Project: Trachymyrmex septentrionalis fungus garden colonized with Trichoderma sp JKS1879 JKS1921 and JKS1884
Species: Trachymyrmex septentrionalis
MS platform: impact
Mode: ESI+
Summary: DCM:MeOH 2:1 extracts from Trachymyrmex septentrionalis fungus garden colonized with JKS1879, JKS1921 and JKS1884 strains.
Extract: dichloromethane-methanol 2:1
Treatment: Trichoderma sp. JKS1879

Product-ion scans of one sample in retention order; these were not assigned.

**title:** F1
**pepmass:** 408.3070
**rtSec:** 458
150.0874 9; 164.1087 10;
173.0950 9; 178.1203 24;
183.1785 7; 192.1363 11;
206.1547 17; 211.2090 7;
250.1783 100; 251.1786 10;
266.1726 23; 267.1704 10;
334.8704 8; 365.2843 8
$$$$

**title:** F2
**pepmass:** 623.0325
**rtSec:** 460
289.9444 5; 331.9520 10;
351.9567 9; 393.9697 20;
413.9767 15; 415.9713 14;
455.9860 16; 475.9929 22;
477.9884 37; 478.9868 5;
540.0055 93; 541.0078 12;
558.0153 33; 623.0308 100
$$$$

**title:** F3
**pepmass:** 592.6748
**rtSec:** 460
157.1245 1; 281.1328 3;
312.3609 1; 340.3897 1;
460.2310 2; 461.2328 2;
462.2366 1; 505.2290 1;
533.2546 20; 534.2573 6;
565.2736 1; 590.3625 1;
590.6621 3; 592.6732 100
$$$$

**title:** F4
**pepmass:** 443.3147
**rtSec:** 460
107.0881 23; 119.0920 20;
121.1050 36; 123.1190 24;
131.0873 21; 133.1050 37;
135.1206 42; 149.1366 37;
161.1370 24; 175.1488 24;
191.1805 35; 203.1809 32;
425.3052 23; 443.3130 100
$$$$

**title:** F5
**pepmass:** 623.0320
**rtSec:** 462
289.9438 6; 331.9515 10;
351.9572 7; 393.9698 21;
413.9757 15; 415.9724 14;
455.9862 17; 457.9834 5;
475.9930 22; 477.9893 37;
540.0060 96; 541.0079 12;
558.0156 33; 623.0325 100
$$$$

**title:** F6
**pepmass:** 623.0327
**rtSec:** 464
289.9429 7; 331.9530 11;
351.9613 8; 393.9682 25;
413.9756 17; 415.9711 14;
455.9872 20; 457.9814 8;
475.9922 23; 477.9886 43;
540.0057 100; 541.0079 13;
558.0154 36; 623.0313 100
$$$$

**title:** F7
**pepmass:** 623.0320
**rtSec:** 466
331.9519 11; 351.9576 10;
393.9694 19; 413.9750 13;
415.9717 14; 455.9889 20;
457.9822 8; 475.9942 22;
477.9889 37; 540.0062 94;
541.0102 10; 558.0164 35;
559.0189 6; 623.0331 100
$$$$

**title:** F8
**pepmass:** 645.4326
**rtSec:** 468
195.0995 8; 205.1193 14;
207.1013 100; 208.1028 8;
221.1160 23; 277.1040 18;
279.1195 8; 317.2048 9;
333.2021 30; 334.2036 8;
367.2067 24; 367.2401 8;
643.4220 9; 645.4338 9
$$$$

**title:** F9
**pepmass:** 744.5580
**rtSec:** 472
184.0755 42; 247.2408 10;
257.2260 15; 265.2529 11;
272.2577 43; 273.2615 10;
274.2534 17; 275.2380 24;
292.2644 23; 546.4852 13;
564.5001 10; 603.5359 100;
604.5369 45; 605.5457 30
$$$$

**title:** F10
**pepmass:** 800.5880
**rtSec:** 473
184.0752 71; 236.1492 66;
456.3708 23; 474.3788 100;
475.3812 41; 640.4789 68;
641.4854 20; 654.4951 23;
666.4935 16; 732.5793 31;
733.5813 18; 748.5752 51;
749.5778 28; 800.5851 15
$$$$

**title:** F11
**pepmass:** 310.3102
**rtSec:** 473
95.0907 90; 97.0699 55;
97.1083 46; 100.0788 45;
107.0930 100; 109.1056 72;
111.0905 65; 114.0963 99;
135.1209 69; 139.1143 47;
149.1348 88; 163.1487 45;
268.2990 63; 310.3077 93
$$$$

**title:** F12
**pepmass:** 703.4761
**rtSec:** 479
184.0744 100; 211.0575 24;
223.1326 28; 247.1306 30;
303.1555 28; 317.2072 23;
335.2170 43; 351.1799 22;
463.2678 34; 475.2685 24;
527.2988 43; 597.3715 35;
615.3865 62; 616.3889 21
$$$$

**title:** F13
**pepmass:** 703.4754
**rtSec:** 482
124.0897 19; 184.0750 100;
207.0993 15; 247.1670 12;
263.1252 19; 335.2148 13;
407.2317 13; 435.2318 13;
463.2659 25; 487.2652 35;
488.2686 18; 557.3439 16;
575.3560 32; 615.3914 16
$$$$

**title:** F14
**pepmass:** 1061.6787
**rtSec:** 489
333.2033 13; 431.2421 10;
447.2468 10; 536.6125 11;
629.3670 15; 699.4389 11;
731.4673 10; 813.4780 22;
843.5676 16; 901.5674 13;
939.5841 11; 973.5912 62;
974.5942 37; 1061.6805 100
$$$$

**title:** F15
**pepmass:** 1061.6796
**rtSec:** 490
333.2038 13; 335.2148 12;
603.3484 12; 629.3618 14;
641.3627 12; 755.4676 11;
813.4825 24; 814.4834 11;
827.5009 12; 901.5695 21;
973.5880 74; 974.5957 46;
975.6002 16; 1061.6804 100
$$$$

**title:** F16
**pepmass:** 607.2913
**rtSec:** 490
145.0315 4; 177.0566 15;
351.2492 3; 459.2172 2;
460.2243 4; 461.2305 5;
505.2252 3; 519.2377 2;
547.2690 34; 548.2718 13;
549.2836 2; 575.2642 2;
578.2495 2; 607.2908 100
$$$$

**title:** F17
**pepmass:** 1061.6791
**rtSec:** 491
333.2033 16; 571.3511 20;
587.3584 15; 589.3338 23;
603.3499 19; 629.3700 16;
715.4443 19; 733.4526 15;
755.4707 18; 813.4739 24;
901.5703 21; 973.5955 51;
974.5943 28; 1061.6790 100
$$$$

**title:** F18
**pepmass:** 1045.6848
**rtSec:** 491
333.2045 15; 627.3506 10;
683.4418 11; 717.4543 12;
755.4657 14; 771.4637 11;
774.4930 13; 867.5551 10;
885.5736 18; 886.5889 15;
917.5737 15; 957.5949 46;
958.5907 27; 1045.6843 100
$$$$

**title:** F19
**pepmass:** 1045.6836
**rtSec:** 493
335.2196 9; 701.4581 8;
725.4510 8; 755.4705 12;
773.4805 10; 797.4876 15;
867.5627 12; 883.5892 10;
885.5700 18; 886.5776 11;
899.5824 11; 957.5984 47;
958.5973 31; 1045.6848 100
$$$$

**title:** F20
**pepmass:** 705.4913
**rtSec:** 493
184.0744 22; 207.0997 16;
223.1312 17; 335.2198 19;
445.2559 15; 463.2663 57;
475.2642 17; 487.2644 100;
488.2695 25; 557.3459 21;
575.3552 40; 599.3882 17;
617.4009 58; 618.4067 24
$$$$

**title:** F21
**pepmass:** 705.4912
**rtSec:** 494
184.0760 51; 207.1010 29;
263.1273 48; 335.1444 33;
423.2354 48; 435.2321 34;
463.2691 60; 464.2650 28;
487.2666 100; 557.3453 48;
575.3538 69; 576.3546 30;
577.3679 24; 617.3985 46
$$$$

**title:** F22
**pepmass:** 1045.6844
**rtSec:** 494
496.3555 19; 536.6140 42;
589.3382 24; 590.3527 17;
699.4457 16; 715.4698 21;
755.4737 20; 797.4730 16;
867.5619 20; 885.5752 33;
957.5993 35; 958.6039 28;
1043.6810 24; 1045.6816 100
$$$$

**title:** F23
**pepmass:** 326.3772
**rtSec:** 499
128.1483 2; 130.1262 3;
135.1198 2; 173.0766 1;
201.1830 2; 282.3180 3;
284.2526 2; 284.2966 16;
284.3304 6; 285.2935 4;
285.3388 2; 309.3199 2;
324.3320 3; 326.3765 100
$$$$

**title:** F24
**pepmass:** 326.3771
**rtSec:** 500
102.0975 5; 158.1576 4;
284.2942 100; 285.2982 13;
324.3298 4; 326.3759 85
$$$$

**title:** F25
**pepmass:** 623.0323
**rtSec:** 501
289.9435 8; 331.9536 12;
393.9713 21; 413.9764 14;
415.9706 15; 455.9864 19;
457.9811 7; 475.9936 23;
477.9903 39; 540.0062 98;
541.0092 13; 558.0167 36;
620.7056 17; 623.0330 100
$$$$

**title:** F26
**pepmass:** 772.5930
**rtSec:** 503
145.1043 8; 184.0757 100;
245.2289 7; 257.2271 12;
274.2523 20; 275.2362 33;
280.2624 10; 292.2637 31;
293.2665 8; 300.2887 44;
301.2919 8; 310.2731 7;
574.5197 14; 592.5286 10
$$$$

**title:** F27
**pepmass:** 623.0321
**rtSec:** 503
289.9420 7; 331.9536 10;
351.9599 8; 393.9703 22;
413.9766 17; 415.9713 13;
455.9867 17; 475.9952 21;
477.9883 36; 540.0056 100;
541.0108 11; 558.0167 34;
620.7070 17; 623.0332 94
$$$$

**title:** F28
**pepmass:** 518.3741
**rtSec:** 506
249.0672 7; 305.1293 27;
306.1325 5; 361.1913 100;
362.1945 21; 417.2542 34;
418.2571 9; 473.3156 12;
474.3202 4
$$$$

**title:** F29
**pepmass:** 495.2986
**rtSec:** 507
193.1627 1; 205.1198 1;
214.1486 1; 231.0703 1;
240.2647 1; 268.2989 1;
270.3152 2; 282.3207 2;
296.3360 2; 300.3289 6;
478.5331 1; 479.5385 1;
492.5429 1; 495.2979 100
$$$$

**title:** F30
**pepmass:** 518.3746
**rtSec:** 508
249.0668 5; 305.1294 29;
361.1921 100; 362.1955 25;
417.2538 33; 418.2604 9;
473.3145 10
$$$$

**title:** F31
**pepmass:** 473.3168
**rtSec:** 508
106.0547 9; 249.0686 37;
250.0720 6; 305.1291 70;
306.1327 13; 361.1917 100;
362.1934 25; 417.2530 12
$$$$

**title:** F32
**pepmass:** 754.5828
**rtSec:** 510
145.1033 22; 159.1197 15;
184.0752 34; 245.2271 37;
257.2263 64; 258.2305 16;
262.2538 13; 274.2530 100;
275.2372 71; 276.2394 20;
292.2630 32; 300.2877 17;
556.5056 28; 574.5140 22
$$$$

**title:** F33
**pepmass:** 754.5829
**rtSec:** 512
145.1040 16; 159.1205 18;
184.0748 100; 245.2263 34;
257.2270 53; 274.2527 74;
275.2356 52; 276.2401 16;
292.2630 26; 300.2876 14;
556.5126 14; 574.5232 16;
613.5558 25; 614.5592 15
$$$$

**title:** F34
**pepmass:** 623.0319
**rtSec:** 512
331.9538 10; 351.9618 7;
393.9704 21; 413.9750 15;
415.9738 12; 455.9849 15;
457.9837 7; 475.9931 23;
477.9887 35; 540.0051 95;
541.0073 12; 558.0159 33;
620.7038 21; 623.0311 100
$$$$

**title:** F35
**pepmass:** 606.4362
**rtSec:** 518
217.1234 7; 258.1483 7;
262.1419 4; 276.1588 39;
277.1628 5; 280.1544 5;
304.1550 26; 305.1562 6;
322.1637 100; 323.1661 19;
434.2859 22; 507.3640 6;
546.4130 7; 606.4383 7
$$$$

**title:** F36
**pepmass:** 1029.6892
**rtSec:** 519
333.2036 28; 335.2208 27;
627.3861 26; 629.3680 40;
643.3849 24; 685.4596 28;
699.4501 26; 739.4747 30;
781.4901 38; 782.4915 25;
869.5746 27; 941.5988 99;
942.5989 50; 1029.6907 100
$$$$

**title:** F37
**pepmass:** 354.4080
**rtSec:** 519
184.0808 1; 206.1929 1;
284.2958 1; 312.3255 17;
313.3283 2; 352.3543 1;
352.3943 1; 354.4086 100
$$$$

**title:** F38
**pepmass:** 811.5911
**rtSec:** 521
146.9825 17; 184.0754 100;
185.0773 12; 207.9991 12;
241.1086 20; 293.2120 12;
389.1781 30; 390.1789 11;
571.3804 17; 683.4751 16;
723.5068 27; 724.5074 23;
794.5985 11; 811.5945 35
$$$$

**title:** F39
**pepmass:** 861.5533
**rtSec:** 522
149.0625 9; 163.1155 11;
415.1736 100; 416.1779 23;
471.2371 87; 472.2420 22;
527.2999 82; 528.3034 26;
563.2251 18; 581.2375 10;
583.3606 7; 619.2908 12;
675.3546 12; 731.4135 12
$$$$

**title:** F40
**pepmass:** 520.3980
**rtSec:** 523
149.0987 9; 163.1120 5;
190.1244 11; 191.1082 23;
209.1187 8; 232.1325 10;
250.1444 100; 251.1470 17;
270.3130 4; 278.1378 15;
296.1481 19; 408.2715 11;
520.3985 20
$$$$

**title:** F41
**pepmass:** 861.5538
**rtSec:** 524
149.0631 8; 163.1123 11;
415.1729 100; 416.1794 20;
471.2340 73; 472.2369 20;
527.2975 62; 528.2996 24;
536.5986 9; 563.2235 10;
581.2380 13; 603.5326 17;
729.4532 8; 859.5851 10
$$$$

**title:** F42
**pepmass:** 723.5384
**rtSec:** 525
197.0799 18; 213.0726 16;
228.0968 11; 301.1243 66;
323.2549 12; 339.2515 12;
483.3273 43; 497.3431 13;
594.4432 14; 635.4500 100;
636.4518 34; 705.5269 36;
706.5264 14; 723.5401 51
$$$$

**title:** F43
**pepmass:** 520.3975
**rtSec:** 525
149.0995 19; 190.1241 11;
191.1098 29; 208.1405 8;
209.1171 10; 232.1375 16;
250.1457 100; 251.1467 13;
270.3177 10; 278.1382 23;
296.1457 20; 393.1617 9;
408.2734 11; 520.4034 28
$$$$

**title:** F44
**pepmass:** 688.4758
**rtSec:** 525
216.1381 5; 244.1331 6;
251.0911 18; 262.1445 9;
290.1396 9; 305.1721 5;
308.1497 25; 516.3293 16;
517.3359 5; 576.3510 7;
628.4515 30; 629.4604 11;
686.4623 14; 688.4766 100
$$$$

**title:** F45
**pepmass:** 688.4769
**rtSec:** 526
234.1483 4; 244.1324 6;
251.0889 7; 262.1425 6;
290.1389 6; 308.1493 17;
404.2050 6; 516.3275 7;
576.3531 9; 577.3554 4;
628.4569 24; 629.4543 5;
686.4661 9; 688.4765 100
$$$$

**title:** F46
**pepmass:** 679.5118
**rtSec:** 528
184.0723 16; 197.0790 25;
257.1014 96; 367.2852 21;
439.3029 79; 440.3084 19;
453.3181 15; 539.3961 18;
551.3917 80; 552.3936 26;
591.4238 100; 592.4268 31;
661.5023 38; 679.5157 66
$$$$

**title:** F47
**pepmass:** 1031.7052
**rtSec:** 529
405.2254 35; 515.3271 24;
589.3332 29; 629.3567 26;
687.4810 28; 741.4595 31;
783.5034 31; 813.4830 34;
867.5646 30; 901.5712 39;
943.6157 100; 944.6149 74;
945.6198 29; 1031.7028 99
$$$$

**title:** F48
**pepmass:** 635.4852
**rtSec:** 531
213.0738 50; 395.2748 62;
396.2787 15; 409.2930 16;
451.3358 12; 495.3633 13;
506.3929 14; 507.3644 100;
508.3689 31; 547.3959 88;
548.3979 25; 617.4752 29;
618.4788 12; 635.4845 30
$$$$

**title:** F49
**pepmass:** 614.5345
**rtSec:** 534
107.0898 18; 149.1346 30;
161.1374 18; 163.1508 31;
171.1170 16; 175.1489 16;
199.1330 59; 239.1652 100;
240.1700 17; 243.2117 20;
261.2188 52; 277.2177 32;
305.2463 54; 321.2430 20
$$$$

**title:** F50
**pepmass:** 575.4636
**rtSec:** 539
135.1215 2; 145.1051 1;
251.0490 5; 270.3138 2;
307.1078 9; 308.1127 4;
320.2586 2; 326.3809 2;
363.1698 24; 364.1732 4;
419.2324 6; 475.2930 3;
573.4526 3; 575.4632 100
$$$$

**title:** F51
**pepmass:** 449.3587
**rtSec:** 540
108.0938 7; 132.0961 7;
135.1172 6; 137.1396 6;
149.0306 13; 152.0654 6;
164.1102 6; 166.0974 8;
167.1073 6; 237.2148 5;
434.4841 6; 447.2302 6;
447.2957 14; 449.3580 100
$$$$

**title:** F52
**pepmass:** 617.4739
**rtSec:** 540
207.1055 4; 321.2424 2;
331.9512 2; 351.9540 2;
393.9760 2; 413.9696 3;
455.9880 4; 457.9730 2;
475.9854 5; 477.9851 7;
540.0110 16; 558.0118 6;
615.4891 3; 617.4747 100
$$$$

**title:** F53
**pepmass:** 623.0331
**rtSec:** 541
331.9533 11; 351.9597 9;
393.9693 19; 413.9780 13;
415.9718 16; 455.9864 15;
457.9843 8; 475.9923 23;
477.9901 37; 540.0054 100;
541.0060 8; 558.0167 32;
620.7039 30; 623.0330 91
$$$$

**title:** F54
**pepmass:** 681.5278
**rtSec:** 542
184.0709 4; 257.1006 12;
439.2979 8; 551.3906 100;
552.3963 28; 553.3985 6;
663.5128 4; 681.5261 20
$$$$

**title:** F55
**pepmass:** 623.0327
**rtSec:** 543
289.9428 8; 331.9542 12;
351.9593 9; 393.9708 24;
413.9760 15; 415.9724 14;
455.9876 20; 475.9933 20;
477.9891 36; 540.0057 98;
541.0110 11; 558.0161 31;
620.7048 42; 623.0318 100
$$$$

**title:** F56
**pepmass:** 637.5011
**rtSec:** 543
153.0542 9; 169.0498 11;
184.0717 12; 197.0786 9;
213.0749 100; 323.2548 15;
395.2765 65; 396.2792 16;
409.2926 18; 423.3079 9;
437.3228 11; 465.3525 16;
619.4908 15; 637.4999 36
$$$$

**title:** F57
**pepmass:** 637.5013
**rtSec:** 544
184.0716 15; 213.0742 100;
279.2291 9; 323.2552 12;
395.2750 64; 396.2795 15;
409.2917 11; 437.3204 10;
465.3541 19; 495.3624 9;
507.3646 77; 508.3678 23;
619.4905 12; 637.5004 41
$$$$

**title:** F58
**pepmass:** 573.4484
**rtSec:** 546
165.0592 1; 177.0913 2;
177.1705 1; 193.1187 1;
235.1407 1; 241.1027 1;
270.3167 1; 317.2154 1;
319.2191 1; 326.3766 1;
337.2362 1; 405.2579 1;
406.2616 1; 573.4485 100
$$$$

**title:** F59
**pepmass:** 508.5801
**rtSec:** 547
149.1389 1; 195.1448 1;
256.3026 2; 257.3085 1;
272.2953 1; 284.3308 3;
338.3775 1; 340.3969 1;
356.3890 12; 357.3934 2;
506.5683 1; 508.5810 100
$$$$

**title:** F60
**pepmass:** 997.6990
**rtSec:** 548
317.2084 35; 335.2178 77;
597.3804 47; 645.3984 43;
669.3967 56; 725.4879 34;
757.4832 38; 780.5109 37;
821.5251 59; 822.5325 44;
891.5966 59; 909.6142 100;
910.6132 79; 997.7094 72
$$$$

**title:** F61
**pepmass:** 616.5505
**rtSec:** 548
169.0501 5; 169.0938 4;
177.0900 100; 178.0922 7;
193.1194 47; 199.1330 16;
223.0647 4; 241.0704 7;
263.2388 5; 307.2640 13;
309.2042 14; 337.2354 12;
469.3542 6; 614.5087 5
$$$$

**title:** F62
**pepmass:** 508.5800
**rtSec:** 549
149.1336 1; 175.1164 1;
254.2858 1; 256.2989 2;
284.3298 3; 285.3365 1;
338.3766 1; 340.4005 1;
356.3401 1; 356.3867 11;
357.3880 1; 397.2310 1;
506.5670 1; 508.5789 100
$$$$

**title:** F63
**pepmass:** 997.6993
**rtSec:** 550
368.2577 36; 557.3470 46;
629.3659 80; 669.3965 70;
739.4836 62; 751.4719 35;
757.4863 49; 763.4769 38;
781.4871 95; 782.4893 62;
869.5642 62; 909.6084 100;
910.6135 71; 997.6954 61
$$$$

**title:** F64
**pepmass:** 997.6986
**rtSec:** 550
405.2271 44; 445.2514 46;
453.3004 38; 557.3473 46;
629.3629 81; 669.3924 100;
739.4723 50; 740.4780 43;
757.4894 44; 781.4855 97;
782.4875 53; 869.5812 39;
909.6028 67; 997.7051 66
$$$$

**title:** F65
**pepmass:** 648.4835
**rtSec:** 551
190.1230 84; 245.1207 41;
263.1275 31; 286.1440 100;
304.1566 62; 322.1660 42;
350.1566 29; 378.2217 43;
406.2222 36; 434.2875 23;
490.3571 21; 519.3647 93;
520.3668 25; 648.4820 35
$$$$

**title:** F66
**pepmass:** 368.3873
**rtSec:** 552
114.0938 2; 128.1471 2;
130.1630 14; 256.2637 12;
282.3158 2; 283.3281 1;
284.3309 6; 285.3292 2;
308.3338 1; 312.3245 21;
313.3288 4; 327.3384 1;
366.3714 13; 368.3882 100
$$$$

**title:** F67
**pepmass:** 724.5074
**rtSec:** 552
206.1919 39; 337.2743 100;
495.2573 37; 511.2586 50;
549.3130 52; 551.3273 34;
567.3233 43; 605.3823 46;
623.3900 55; 624.3859 31;
661.4362 42; 662.4398 18;
679.4481 47; 680.4444 22
$$$$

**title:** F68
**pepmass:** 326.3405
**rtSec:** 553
98.1010 8; 115.9676 4;
124.0893 4; 241.0795 4;
245.1001 4; 280.3139 4;
282.2754 6; 286.1040 4;
308.3291 16; 326.3399 100
$$$$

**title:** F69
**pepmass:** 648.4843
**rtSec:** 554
190.1231 64; 211.0598 45;
227.2037 52; 229.0714 55;
245.1133 19; 286.1433 100;
287.1438 19; 304.1569 42;
322.1639 26; 350.1568 29;
378.2282 24; 462.2839 16;
490.3520 23; 646.7186 15
$$$$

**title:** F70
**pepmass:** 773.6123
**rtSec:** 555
133.0880 2; 177.1138 1;
184.0742 16; 185.0749 1;
236.1478 2; 333.2028 1;
377.3128 2; 415.2527 2;
433.3067 2; 474.3797 1;
682.5092 1; 735.5860 1;
752.5966 1; 773.6114 100
$$$$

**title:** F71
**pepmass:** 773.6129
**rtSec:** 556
133.0870 1; 177.1158 1;
178.1213 1; 184.0737 18;
185.0803 1; 236.1539 1;
238.1560 1; 299.2576 1;
475.3770 1; 476.3860 1;
667.5415 1; 735.5898 1;
771.5629 1; 773.6126 100
$$$$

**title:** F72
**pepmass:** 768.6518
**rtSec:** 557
133.0893 86; 164.0098 32;
177.1149 51; 184.0751 86;
236.1470 69; 415.2507 61;
474.3769 100; 475.3822 23;
512.3505 25; 734.5948 72;
735.5939 36; 750.5894 81;
751.5972 28; 768.6602 34
$$$$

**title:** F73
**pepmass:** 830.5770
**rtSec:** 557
270.1467 4; 288.1612 6;
306.1700 6; 316.1543 10;
334.1634 18; 352.1686 12;
353.1857 5; 598.4055 4;
658.4382 8; 718.4445 4;
770.5604 19; 771.5602 9;
828.5589 7; 830.5769 100
$$$$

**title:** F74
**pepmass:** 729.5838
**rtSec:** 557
184.0748 15; 263.2396 2;
294.1335 7; 307.2929 2;
312.1432 3; 337.2742 18;
338.2802 3; 339.2885 3;
391.2834 4; 392.2909 3;
477.3176 6; 478.3235 2;
589.5580 2; 729.5840 100
$$$$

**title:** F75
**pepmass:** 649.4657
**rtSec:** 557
167.0742 6; 195.0639 5;
211.0602 5; 213.0772 46;
304.1562 6; 425.2154 6;
477.3188 5; 535.3229 12;
537.3413 27; 538.3452 5;
589.4419 11; 590.4489 5;
647.4504 29; 649.4667 100
$$$$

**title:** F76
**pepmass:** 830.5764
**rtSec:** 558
288.1619 7; 306.1662 6;
307.1813 4; 316.1504 5;
334.1653 24; 335.1713 5;
352.1825 11; 658.4157 6;
659.4335 6; 718.4432 7;
770.5434 13; 771.5587 12;
828.5569 6; 830.5762 100
$$$$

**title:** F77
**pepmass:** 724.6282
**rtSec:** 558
119.0900 9; 133.0895 95;
177.1139 76; 221.1418 14;
239.1524 8; 283.1718 16;
294.1336 10; 308.1507 16;
327.1995 10; 337.2711 24;
371.2271 100; 372.2308 20;
382.2220 9; 724.6295 21
$$$$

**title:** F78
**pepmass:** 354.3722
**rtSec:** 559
312.3629 2; 354.3745 100
$$$$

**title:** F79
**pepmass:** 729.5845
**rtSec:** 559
119.0901 3; 184.0753 9;
222.1600 2; 250.1450 2;
293.1704 3; 294.1314 3;
312.1459 1; 337.2735 10;
338.2734 2; 339.2882 2;
382.2228 1; 392.2917 2;
589.5486 3; 729.5847 100
$$$$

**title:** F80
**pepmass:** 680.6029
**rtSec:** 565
133.0890 86; 177.1146 42;
190.1280 10; 195.1225 9;
221.1371 9; 239.1488 19;
262.1068 15; 264.1241 39;
280.1181 11; 282.1330 20;
283.1759 32; 327.2013 100;
328.2010 15; 678.7098 13
$$$$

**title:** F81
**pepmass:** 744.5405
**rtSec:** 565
184.0753 25; 244.1368 6;
251.0898 7; 308.1473 14;
572.3915 10; 603.5421 10;
605.5528 21; 632.4153 15;
633.4174 7; 682.5025 10;
684.5204 12; 685.5180 6;
742.5236 17; 744.5406 100
$$$$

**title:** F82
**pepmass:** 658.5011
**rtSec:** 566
304.1089 2; 322.1255 2;
416.2393 2; 432.2339 6;
433.2372 1; 434.2488 10;
435.2534 2; 544.3623 10;
545.3680 3; 546.3730 26;
547.3796 9; 548.3797 2;
656.4843 21; 658.5005 100
$$$$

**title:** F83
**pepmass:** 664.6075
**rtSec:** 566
133.0903 50; 163.1006 14;
177.1153 25; 195.1242 14;
225.0707 12; 227.0927 18;
241.2101 45; 283.1729 86;
284.1777 15; 603.4627 12;
661.4696 24; 662.4855 19;
662.7227 100; 664.5989 47
$$$$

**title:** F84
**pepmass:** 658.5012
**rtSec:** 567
304.1118 2; 416.2517 2;
434.2497 11; 435.2536 2;
546.2969 1; 546.3770 31;
547.3776 10; 656.4805 6;
658.5004 100
$$$$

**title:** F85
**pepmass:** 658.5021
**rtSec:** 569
225.0782 5; 227.0977 4;
239.0991 4; 322.1211 4;
416.2412 4; 432.2269 5;
434.2457 6; 435.2523 4;
489.3278 3; 544.3539 8;
546.3701 23; 547.3809 8;
656.4926 14; 658.5023 100
$$$$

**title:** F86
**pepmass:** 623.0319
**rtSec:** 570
239.1493 11; 331.9532 14;
393.9686 22; 413.9782 15;
415.9704 14; 455.9878 18;
457.9794 9; 475.9925 24;
477.9870 35; 540.0047 95;
541.0094 11; 558.0157 31;
620.7043 93; 623.0297 100
$$$$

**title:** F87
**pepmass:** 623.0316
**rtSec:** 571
239.1507 15; 289.9427 10;
331.9521 13; 393.9681 27;
413.9789 16; 415.9723 17;
455.9881 20; 475.9933 25;
477.9898 39; 540.0054 100;
541.0054 12; 558.0151 28;
620.7072 98; 623.0322 97
$$$$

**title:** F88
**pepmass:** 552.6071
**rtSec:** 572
267.2703 12; 268.2759 6;
284.3281 7; 296.3306 72;
297.3320 18; 298.3446 6;
300.3280 15; 338.3740 4;
356.3869 28; 357.3900 7;
534.6038 7; 535.6000 7;
550.6273 87; 552.6058 100
$$$$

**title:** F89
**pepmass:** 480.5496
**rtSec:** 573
193.1274 2; 225.1939 1;
228.2758 1; 256.2996 1;
257.2928 1; 284.3318 3;
310.3467 3; 328.3556 10;
329.3528 2; 340.3887 1;
356.3831 4; 357.3825 1;
478.2684 1; 480.5475 100
$$$$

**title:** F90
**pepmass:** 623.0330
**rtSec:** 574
331.9527 10; 351.9547 9;
393.9715 19; 413.9768 10;
415.9730 13; 455.9908 21;
475.9918 19; 477.9877 39;
540.0059 100; 541.0063 11;
558.0137 32; 620.7057 89;
621.5065 24; 623.0320 95
$$$$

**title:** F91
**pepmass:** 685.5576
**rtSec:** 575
97.1099 1; 151.0872 1;
161.1307 1; 177.1165 1;
209.1136 1; 330.2556 1;
385.2925 3; 386.2970 1;
392.2874 1; 399.3400 1;
429.3134 3; 430.3211 1;
683.5468 2; 685.5580 100
$$$$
